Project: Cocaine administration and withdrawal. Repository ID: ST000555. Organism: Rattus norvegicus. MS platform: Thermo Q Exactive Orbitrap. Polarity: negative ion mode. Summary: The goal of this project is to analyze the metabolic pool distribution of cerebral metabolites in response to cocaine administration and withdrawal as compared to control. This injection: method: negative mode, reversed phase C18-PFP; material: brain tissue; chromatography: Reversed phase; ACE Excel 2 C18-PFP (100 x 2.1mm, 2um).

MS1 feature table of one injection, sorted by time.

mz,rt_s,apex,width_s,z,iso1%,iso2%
584.4,357,7.9e3,4,-,-,-
426.4,357,7.1e3,2,-,-,-
265.3,357,6.7e3,4,-,-,-
443.0,357,6.3e3,3,-,-,-
431.4,357,5.6e3,9,-,-,-
347.4,357,3.6e4,17,-,-,-
341.3,357,2.5e4,2,1,35,-
637.8,357,2.0e4,5,-,-,-
473.4,357,1.7e4,4,-,-,-
864.4,357,1.1e4,6,-,-,-
257.2,357,1.1e4,2,-,-,-
703.3,357,8.9e3,2,-,-,-
611.5,357,8.7e3,3,-,-,-
825.8,357,8.7e3,4,-,-,-
323.3,357,8.2e3,6,-,-,-
955.0,357,7.8e3,3,-,-,-
203.1,357,7.7e3,6,-,-,-
801.5,357,7.4e3,2,-,-,-
486.1,357,6.5e3,4,-,-,-
487.5,357,5.5e3,6,-,-,-
637.1,358,4.0e4,6,-,-,-
397.4,358,4.0e4,4,-,-,-
686.0,358,2.9e4,3,-,-,-
541.9,358,2.8e4,2,1,40,-
732.6,358,2.3e4,6,1,48,-
354.1,358,2.3e4,2,-,-,-
602.3,358,1.1e4,4,-,-,-
878.6,358,9.9e3,4,-,-,-
826.3,358,8.9e3,7,-,-,-
943.7,358,7.1e3,3,-,-,-
618.8,358,6.9e3,3,-,-,-
960.2,358,5.5e3,5,-,-,-
588.4,358,5.5e3,2,-,-,-
923.9,358,3.7e4,6,-,-,-
719.6,358,2.2e4,7,1,65,-
768.9,358,1.4e4,5,-,-,-
512.5,358,1.2e4,2,-,-,-
653.9,358,1.1e4,3,-,-,-
927.1,358,8.7e3,2,-,-,-
476.5,358,8.3e3,9,-,-,-
587.7,358,7.8e3,6,-,-,-
899.2,358,7.7e3,7,-,-,-
540.6,358,7.7e3,7,-,-,-
605.6,358,7.5e3,7,-,-,-
782.0,358,7.3e3,3,-,-,-
919.4,358,7.1e3,3,-,-,-
601.8,358,6.3e3,7,-,-,-
505.6,358,5.9e3,3,-,-,-
122.9,358,5.9e3,9,-,-,-
735.3,358,5.7e3,4,-,-,-
565.6,358,2.8e4,11,-,-,-
656.9,358,2.3e4,3,-,-,-
838.0,358,1.7e4,4,-,-,-
336.4,358,1.7e4,3,-,-,-
360.4,358,1.6e4,2,-,-,-
664.4,358,1.2e4,4,-,-,-
641.3,358,1.2e4,7,-,-,-
611.1,358,1.2e4,11,-,-,-
619.9,358,1.1e4,2,-,-,-
627.4,358,1.0e4,8,-,-,-
764.7,358,1.0e4,3,1,76,-
917.9,358,9.4e3,2,-,-,-
231.3,358,8.7e3,3,-,-,-
520.4,358,8.5e3,3,-,-,-
388.8,358,8.2e3,2,-,-,-
425.4,358,7.6e3,8,-,-,-
507.8,358,6.6e3,4,-,-,-
161.1,358,6.4e3,9,-,-,-
779.7,358,6.4e3,2,-,-,-
544.3,358,5.7e3,4,-,-,-
608.9,359,2.1e4,6,-,-,-
928.2,359,2.0e4,3,-,-,-
407.5,359,1.8e4,3,-,-,-
836.1,359,1.6e4,4,-,-,-
912.8,359,1.4e4,4,-,-,-
348.5,359,1.2e4,4,1,38,-
610.2,359,1.2e4,3,-,-,-
677.6,359,1.2e4,6,-,-,-
861.6,359,1.2e4,4,-,-,-
845.5,359,1.1e4,3,-,-,-
695.7,359,8.7e3,4,-,-,-
707.9,359,8.0e3,4,-,-,-
730.6,359,6.5e3,5,-,-,-
295.2,359,6.4e3,6,-,-,-
521.7,359,6.0e3,7,-,-,-
673.5,359,4.0e4,11,-,-,-
761.6,359,3.6e4,17,1,41,-
646.6,359,2.7e4,11,-,-,-
273.3,359,2.6e4,2,-,-,-
726.6,359,2.5e4,12,1,53,-
890.8,359,2.4e4,5,-,-,-
685.7,359,2.3e4,4,-,-,-
647.7,359,2.3e4,7,-,-,-
683.3,359,1.7e4,9,-,-,-
418.5,359,1.6e4,4,-,-,-
339.4,359,1.6e4,5,-,-,-
772.9,359,1.5e4,4,-,-,-
728.6,359,1.3e4,2,1,36,-
437.6,359,1.3e4,4,1,42,-
965.5,359,1.3e4,3,-,-,-
596.6,359,1.2e4,2,-,-,-
847.4,359,1.2e4,8,-,-,-
389.3,359,1.1e4,4,-,-,-
678.4,359,1.1e4,4,-,-,-
838.5,359,1.1e4,2,-,-,-
616.7,359,9.8e3,5,-,-,-
722.9,359,8.8e3,2,-,-,-
219.2,359,8.6e3,5,-,-,-
696.6,359,7.8e3,4,-,-,-
456.3,359,7.5e3,5,-,-,-
771.8,359,7.0e3,11,-,-,-
455.2,359,6.9e3,2,-,-,-
135.0,359,6.3e3,5,-,-,-
442.4,359,6.2e3,4,-,-,-
839.5,360,2.8e4,7,-,-,-
354.6,360,2.0e4,2,-,-,-
710.2,360,1.9e4,3,-,-,-
835.5,360,1.8e4,2,-,-,-
373.3,360,1.8e4,18,-,-,-
788.6,360,1.8e4,5,-,-,-
315.2,360,1.8e4,3,-,-,-
670.7,360,1.7e4,6,-,-,-
823.6,360,1.5e4,4,-,-,-
437.0,360,1.4e4,2,-,-,-
205.2,360,1.4e4,1,-,-,-
335.2,360,1.4e4,4,-,-,-
763.8,360,1.3e4,3,-,-,-
169.0,360,1.1e4,2,-,-,-
374.2,360,1.0e4,3,-,-,-
453.4,360,9.1e3,5,-,-,-
751.6,360,8.9e3,6,-,-,-
413.0,360,7.9e3,3,-,-,-
513.4,360,7.9e3,5,-,-,-
221.2,360,7.7e3,13,-,-,-
576.6,360,6.7e3,9,-,-,-
495.5,360,6.5e3,4,-,-,-
189.0,360,5.5e3,3,-,-,-
903.8,360,3.2e4,20,-,-,-
658.9,360,2.6e4,13,-,-,-
405.4,360,2.6e4,3,-,-,-
709.1,360,2.4e4,4,-,-,-
931.0,360,1.6e4,5,-,-,-
860.6,360,1.4e4,4,-,-,-
249.3,360,1.3e4,5,-,-,-
621.2,360,1.1e4,3,-,-,-
930.1,360,8.1e3,3,-,-,-
894.9,360,8.0e3,1,-,-,-
690.9,360,7.8e3,7,-,-,-
992.9,360,6.7e3,2,-,-,-
599.3,360,6.4e3,4,-,-,-
239.3,360,5.7e3,8,-,-,-
478.3,360,2.3e4,3,-,-,-
834.8,360,2.1e4,4,-,-,-
904.2,360,1.8e4,4,-,-,-
657.6,360,1.3e4,6,-,-,-
443.4,360,8.6e3,4,-,-,-
629.3,360,8.2e3,3,-,-,-
849.6,360,8.0e3,5,-,-,-
897.8,360,5.7e3,5,-,-,-
951.9,361,4.1e4,5,-,-,-
881.2,361,3.7e4,3,-,-,-
659.8,361,3.5e4,5,-,-,-
980.1,361,2.7e4,5,1,36,-
633.8,361,2.1e4,5,-,-,-
990.4,361,1.6e4,4,-,-,-
898.5,361,1.4e4,3,-,-,-
683.7,361,1.3e4,5,-,-,-
940.3,361,1.3e4,2,-,-,-
769.5,361,1.2e4,5,-,-,-
859.8,361,1.1e4,8,-,-,-
885.4,361,1.1e4,4,-,-,-
591.7,361,1.1e4,6,-,-,-
436.4,361,9.7e3,4,-,-,-
667.6,361,9.0e3,3,-,-,-
622.7,361,8.4e3,1,-,-,-
704.6,361,6.8e3,3,-,-,-
815.6,361,6.2e3,2,-,-,-
521.4,361,5.8e3,11,-,-,-
592.6,361,2.8e4,12,-,-,-
842.0,361,2.5e4,3,-,-,-
666.1,361,2.4e4,4,1,46,-
594.9,361,2.3e4,4,-,-,-
687.6,361,2.0e4,4,-,-,-
452.5,361,1.9e4,3,-,-,-
852.5,361,1.8e4,3,-,-,-
538.6,361,1.7e4,6,-,-,-
478.5,361,1.7e4,3,-,-,-
435.5,361,1.7e4,3,-,-,-
563.7,361,1.5e4,9,-,-,-
451.6,361,1.5e4,4,-,-,-
213.2,361,1.4e4,3,-,-,-
604.2,361,1.3e4,3,-,-,-
363.4,361,1.0e4,6,-,-,-
748.7,361,9.3e3,5,1,50,-
679.7,361,7.9e3,5,1,70,-
701.5,361,7.6e3,10,-,-,-
678.8,361,7.2e3,3,-,-,-
580.5,361,6.5e3,3,-,-,-
876.6,362,3.5e4,15,-,-,-
665.7,362,2.8e4,2,-,-,-
